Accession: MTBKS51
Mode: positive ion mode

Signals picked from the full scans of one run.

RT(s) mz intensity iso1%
1001 420.364 5.3e1 -
1001 368.317 4.9e1 -
1001 621.437 4.6e1 -
1001 837.614 3.9e1 -
1001 395.347 3.8e1 -
1001 379.310 1.1e2 -
1001 513.418 1.0e2 -
1001 450.408 9.7e1 -
1001 636.643 9.0e1 -
1001 509.484 8.5e1 -
1001 567.565 7.8e1 -
1001 547.503 7.4e1 -
1001 397.340 7.3e1 -
1001 641.561 5.6e1 -
1001 184.990 3.4e1 -
1001 569.607 3.3e1 -
1001 816.640 3.0e1 -
1002 506.464 9.7e1 -
1002 261.152 9.6e1 -
1002 533.482 8.3e1 -
1002 477.418 8.2e1 -
1002 624.641 6.9e1 -
1002 678.696 4.4e1 -
1002 719.552 3.7e1 -
1002 375.347 3.0e1 -
1002 492.448 8.0e1 -
1002 499.407 7.7e1 -
1002 640.567 7.3e1 -
1002 464.422 7.2e1 -
1002 707.509 6.4e1 -
1002 462.405 5.9e1 -
1002 313.241 5.6e1 -
1002 645.610 3.9e1 -
1002 389.288 3.7e1 -
1002 470.355 3.3e1 -
1003 557.472 1.0e2 -
1003 783.588 1.0e2 56
1003 493.440 8.6e1 -
1003 505.446 8.2e1 -
1003 559.498 7.7e1 -
1003 558.495 7.6e1 -
1003 476.420 7.0e1 -
1003 607.609 6.4e1 -
1003 354.298 6.3e1 -
1003 644.616 6.0e1 -
1003 663.481 6.0e1 -
1003 596.512 5.7e1 -
1003 398.373 5.5e1 -
1003 452.411 1.0e2 -
1003 423.359 9.8e1 -
1003 372.326 9.7e1 -
1003 622.625 9.6e1 -
1003 475.398 9.5e1 -
1003 702.549 9.4e1 -
1003 561.506 8.1e1 -
1003 433.353 6.1e1 -
1003 382.344 5.0e1 -
1003 712.635 4.7e1 -
1003 434.382 4.5e1 -
1003 795.568 3.9e1 -
1003 651.669 3.6e1 -
1003 664.468 3.4e1 -
1004 584.490 7.4e1 -
1004 668.587 5.9e1 -
1004 217.107 5.4e1 -
1004 691.535 3.3e1 -
1004 615.504 1.1e2 -
1004 650.654 8.5e1 -
1004 577.536 7.8e1 -
1004 439.396 7.1e1 -
1004 354.294 5.5e1 -
1004 355.296 4.6e1 -
1004 426.401 4.6e1 -
1004 702.696 3.1e1 -
1005 543.456 1.0e2 -
1005 657.555 8.8e1 -
1005 648.648 8.7e1 -
1005 517.438 8.6e1 -
1005 541.454 7.6e1 -
1005 925.286 5.3e1 81
1005 429.243 4.3e1 -
1005 661.642 4.2e1 -
1005 384.355 3.3e1 -
1005 365.298 3.0e1 -
1005 537.513 1.1e2 -
1005 527.450 1.1e2 -
1005 551.527 1.0e2 -
1005 535.489 9.9e1 -
1005 602.557 9.3e1 -
1005 609.525 8.0e1 -
1005 610.638 6.9e1 -
1005 511.498 6.8e1 -
1005 600.566 5.6e1 -
1005 444.353 3.9e1 -
1005 743.642 3.5e1 -
1005 713.639 3.3e1 -
1006 557.462 1.1e2 -
1006 522.505 1.1e2 -
1006 546.498 8.8e1 -
1006 545.472 8.8e1 -
1006 609.625 5.6e1 -
1006 790.606 5.1e1 -
1006 291.257 4.8e1 -
1006 412.386 4.7e1 -
1006 658.650 4.6e1 -
1006 471.368 4.4e1 -
1006 405.321 4.4e1 -
1006 740.648 4.0e1 -
1006 763.565 3.9e1 -
1006 555.573 3.4e1 -
1006 616.476 8.8e1 -
1006 422.375 8.0e1 -
1006 630.600 7.5e1 -
1006 500.421 5.5e1 -
1006 635.631 4.8e1 -
1006 182.193 4.1e1 -
1007 521.489 8.8e1 -
1007 437.390 7.8e1 -
1007 581.601 6.4e1 -
1007 553.558 5.6e1 -
1007 433.362 4.6e1 -
1007 575.452 8.8e1 -
1007 615.179 6.5e1 -
1007 582.488 6.4e1 -
1007 924.285 5.7e1 -
1007 368.319 5.4e1 -
1007 631.130 3.1e1 -
1008 520.479 1.0e2 -
1008 450.409 8.0e1 -
1008 539.443 7.4e1 -
1008 746.582 7.0e1 -
1008 367.313 6.2e1 -
1008 638.658 5.6e1 -
1008 688.670 5.3e1 -
1008 215.128 4.5e1 -
1008 926.277 3.8e1 -
1008 702.701 3.8e1 -
1008 167.040 3.7e1 -
1008 598.527 9.7e1 -
1008 479.430 9.3e1 -
1008 699.609 5.5e1 -
1008 369.320 4.4e1 -
1008 349.300 4.2e1 -
1008 385.293 3.9e1 -
1008 680.697 3.8e1 -
1008 716.691 3.1e1 -
1009 588.553 9.9e1 -
1009 603.528 9.5e1 -
1009 585.493 8.7e1 -
1009 644.503 7.0e1 -
1009 553.459 6.7e1 -
1009 676.673 6.6e1 -
1009 712.628 6.6e1 -
1009 644.624 5.8e1 -
1009 511.405 5.6e1 -
1009 788.631 5.3e1 -
1009 772.610 4.2e1 -
1009 583.606 4.0e1 -
1009 758.624 3.6e1 -
1009 924.301 3.1e1 -
1009 443.345 8.4e1 -
1009 488.401 5.7e1 -
1009 457.356 5.7e1 -
1009 526.545 5.4e1 -
1009 474.398 4.9e1 -
1009 678.704 4.6e1 -
1009 673.549 3.7e1 -
1010 622.628 1.1e2 -
1010 634.616 9.5e1 -
1010 451.394 9.5e1 -
1010 452.406 9.4e1 -
1010 453.409 7.6e1 -
1010 744.591 7.1e1 -
1010 217.109 7.0e1 -
1010 646.637 6.8e1 -
1010 671.572 6.3e1 -
1010 407.339 5.2e1 -
1010 395.340 4.4e1 -
1010 675.651 4.3e1 -
1010 659.542 1.0e2 -
1010 646.619 8.9e1 -
1010 685.557 6.8e1 -
1010 500.414 5.6e1 -
1010 382.335 4.8e1 -
1010 569.596 3.7e1 -
1010 759.587 3.3e1 -
1011 537.519 9.8e1 -
1011 449.389 9.3e1 -
1011 509.473 8.3e1 -
1011 486.402 6.3e1 -
1011 420.363 3.7e1 -
1011 672.540 7.7e1 -
1011 544.474 7.0e1 -
1011 541.446 6.6e1 -
1011 433.357 5.5e1 -
1011 631.509 5.4e1 -
1011 102.093 5.0e1 -
1011 412.379 4.3e1 -
1011 802.615 3.1e1 -
1012 459.352 9.7e1 -
